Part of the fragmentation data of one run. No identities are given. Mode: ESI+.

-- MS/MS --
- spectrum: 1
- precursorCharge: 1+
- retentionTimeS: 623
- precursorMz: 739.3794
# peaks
253.0429: 13
531.3586: 16
545.2785: 93
641.5015: 45
679.2698: 18
695.4056: 17
708.6803: 12
720.9326: 38
721.7644: 100
722.5558: 52

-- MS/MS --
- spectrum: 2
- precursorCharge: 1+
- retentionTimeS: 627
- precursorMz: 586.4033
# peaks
431.3513: 16
487.3084: 48
525.3425: 51
526.2430: 100
527.2668: 21
544.3593: 9
545.3141: 68
567.7339: 12
568.6321: 18
569.3583: 47

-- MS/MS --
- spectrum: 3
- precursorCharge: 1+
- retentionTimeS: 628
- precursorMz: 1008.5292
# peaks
521.9264: 32
592.1989: 26
694.4255: 49
695.9663: 53
935.3933: 100
948.0928: 53
949.3275: 31
972.2950: 38
990.0304: 65
991.3746: 79

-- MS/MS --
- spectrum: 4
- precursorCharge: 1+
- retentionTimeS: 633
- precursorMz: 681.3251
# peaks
194.9787: 65
466.3220: 18
559.4746: 29
563.3381: 40
585.5553: 23
621.0194: 27
625.3247: 25
635.6171: 37
663.6992: 100
671.5377: 49

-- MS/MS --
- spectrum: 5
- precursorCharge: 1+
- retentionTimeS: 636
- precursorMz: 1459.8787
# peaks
817.4800: 87
870.5725: 87
976.2184: 98
977.4014: 88
1034.5408: 66
1333.3932: 73
1375.6588: 64
1378.9209: 65
1424.8258: 100
1425.5718: 68

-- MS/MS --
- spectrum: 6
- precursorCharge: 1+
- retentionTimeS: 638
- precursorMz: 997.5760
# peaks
333.9436: 3
438.1041: 4
450.8451: 3
471.8531: 3
509.2793: 54
510.2820: 100
511.2852: 51
706.3442: 5
738.6109: 4
775.3505: 3

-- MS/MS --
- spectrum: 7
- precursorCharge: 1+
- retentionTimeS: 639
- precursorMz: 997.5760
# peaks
509.3033: 58
510.3128: 100
511.2571: 60
685.4152: 2
941.4802: 3
979.4312: 3
980.5585: 3

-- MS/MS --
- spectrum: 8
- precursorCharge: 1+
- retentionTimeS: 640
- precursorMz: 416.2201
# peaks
213.1685: 15
283.1372: 13
295.1906: 21
297.2963: 18
327.2575: 13
360.1871: 27
370.2141: 19
373.1856: 25
398.1677: 40
399.3061: 100

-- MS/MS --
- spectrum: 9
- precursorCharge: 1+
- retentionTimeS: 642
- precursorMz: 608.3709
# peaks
528.2791: 50
548.3907: 56
549.2193: 74
550.2281: 72
551.3371: 91
552.3047: 58
553.1853: 100
566.1921: 27
572.2436: 25
593.1309: 26

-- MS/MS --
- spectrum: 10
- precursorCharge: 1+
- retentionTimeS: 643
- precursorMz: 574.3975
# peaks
106.8808: 7
117.0508: 6
233.9534: 7
348.8469: 6
375.1719: 100
376.1615: 11
431.2330: 85
435.8969: 6
487.2951: 19
504.3217: 8

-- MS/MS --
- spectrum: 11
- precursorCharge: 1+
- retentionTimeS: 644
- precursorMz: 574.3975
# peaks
357.2266: 4
431.2711: 7
487.3609: 100
516.3407: 6
529.9869: 4
539.2910: 8
547.0103: 11
556.2881: 7
557.1149: 31
565.7413: 5

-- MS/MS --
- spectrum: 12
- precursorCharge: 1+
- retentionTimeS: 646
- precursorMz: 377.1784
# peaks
91.0543: 3
117.0099: 2
263.0464: 21
264.0500: 78
265.0522: 100
284.2946: 4
319.1093: 3
320.1123: 33
321.1151: 96
377.1782: 21

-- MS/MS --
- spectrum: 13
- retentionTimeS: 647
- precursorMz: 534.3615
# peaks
195.0024: 3
375.1727: 9
376.1749: 42
377.1776: 52
431.2358: 4
432.2373: 44
433.2405: 100
488.3004: 10
489.3027: 71
534.3601: 26

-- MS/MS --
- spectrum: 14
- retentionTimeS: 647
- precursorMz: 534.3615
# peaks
432.3038: 7
433.3206: 14
488.3622: 20
489.3192: 100

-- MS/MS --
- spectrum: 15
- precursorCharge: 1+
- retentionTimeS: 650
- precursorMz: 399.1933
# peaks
199.0034: 14
255.1343: 8
273.2395: 2
299.1338: 85
343.1121: 100

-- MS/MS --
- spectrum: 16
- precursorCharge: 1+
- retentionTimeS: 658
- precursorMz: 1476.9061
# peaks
873.6587: 83
1029.3782: 49
1221.2760: 83
1258.3669: 50
1333.8090: 65
1407.2527: 45
1421.9708: 46
1431.3834: 67
1432.2531: 100
1455.0630: 48

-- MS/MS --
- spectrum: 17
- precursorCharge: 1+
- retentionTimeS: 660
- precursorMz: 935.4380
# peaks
375.3017: 38
431.3367: 40
449.1599: 11
487.3718: 100
509.4204: 13
531.3741: 15
848.5283: 10
899.8715: 20
916.9042: 26
917.8141: 13

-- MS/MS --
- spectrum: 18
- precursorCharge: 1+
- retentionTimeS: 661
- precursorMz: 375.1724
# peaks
263.0467: 46
319.1092: 100
375.1720: 56

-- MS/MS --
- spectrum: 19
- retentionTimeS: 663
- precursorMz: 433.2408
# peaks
98.9843: 100
208.9530: 20
210.9499: 26
212.9463: 4
244.9972: 4
320.9185: 5
321.1154: 3
322.9153: 3
376.1742: 4
377.1778: 14

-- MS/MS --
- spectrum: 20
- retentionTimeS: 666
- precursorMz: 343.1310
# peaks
229.2593: 9
268.2008: 7
287.0609: 100

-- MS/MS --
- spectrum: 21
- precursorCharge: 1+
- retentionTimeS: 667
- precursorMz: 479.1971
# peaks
147.1827: 30
353.1287: 37
367.2986: 29
369.3231: 48
399.3130: 46
401.2034: 100
408.4387: 41
423.4671: 74

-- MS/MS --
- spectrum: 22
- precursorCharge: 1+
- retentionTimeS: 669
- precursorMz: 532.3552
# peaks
319.1088: 12
320.1122: 14
375.1719: 46
376.1751: 100
431.2365: 5
432.2372: 26
488.3005: 3

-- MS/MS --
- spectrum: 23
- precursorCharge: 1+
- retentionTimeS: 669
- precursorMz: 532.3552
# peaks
431.2531: 6
432.2303: 21
487.4107: 14
488.2854: 100
488.8976: 3

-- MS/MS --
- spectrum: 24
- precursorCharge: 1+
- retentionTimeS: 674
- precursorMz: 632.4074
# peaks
426.1944: 6
550.2485: 6
570.2949: 10
572.2607: 100
575.2653: 9
576.1025: 9
588.2801: 8
589.3287: 11
604.2933: 8
614.2953: 65

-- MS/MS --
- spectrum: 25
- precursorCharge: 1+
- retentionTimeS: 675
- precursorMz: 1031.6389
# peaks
431.2258: 5
531.2583: 9
546.8696: 5
563.2188: 6
863.3153: 8
916.3671: 5
919.3772: 37
920.3829: 15
975.4419: 100
976.4403: 44

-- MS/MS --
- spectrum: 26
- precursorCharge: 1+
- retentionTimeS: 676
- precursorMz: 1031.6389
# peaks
527.2284: 5
917.4706: 3
918.4771: 5
919.4781: 3
973.4821: 5
974.5682: 30
975.4926: 100
976.4950: 25
1013.6542: 6
1014.8303: 5

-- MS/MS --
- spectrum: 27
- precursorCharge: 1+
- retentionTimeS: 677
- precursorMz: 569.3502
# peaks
121.0654: 6
337.0235: 9
405.3142: 18
457.1603: 10
475.1710: 15
510.2816: 18
511.2845: 100
513.2229: 9
531.2335: 9
554.1528: 9

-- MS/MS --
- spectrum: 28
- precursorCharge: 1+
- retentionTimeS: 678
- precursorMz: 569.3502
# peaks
393.1224: 45
449.1713: 49
509.2840: 15
510.2634: 24
511.3066: 100
513.1893: 74
533.3806: 15
551.1193: 37
552.3072: 28
560.4927: 39

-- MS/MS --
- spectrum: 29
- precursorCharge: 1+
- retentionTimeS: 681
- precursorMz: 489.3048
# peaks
319.1075: 5
320.1122: 13
321.1144: 13
375.1743: 9
376.1753: 63
377.1779: 100
432.2384: 5
433.2402: 17

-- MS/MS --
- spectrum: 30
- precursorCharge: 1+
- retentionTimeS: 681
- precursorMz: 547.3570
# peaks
103.1336: 24
157.1927: 18
157.9876: 17
228.2136: 17
238.8012: 20
362.0656: 17
375.1666: 100
431.2347: 53
510.2813: 19
529.1886: 45

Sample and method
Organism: Homo sapiens
Acquired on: LTQ Orbitrap Velos
This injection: strain: Calu-3; extract: MPLEx chloroform/methanol, organic phase (lipids); method: lipidomics LC-MS/MS, positive mode, C18 column, LTQ Orbitrap Velos; time: 7 h; treatment: mock infection; material: cultured lung cells, lipid extract
Title: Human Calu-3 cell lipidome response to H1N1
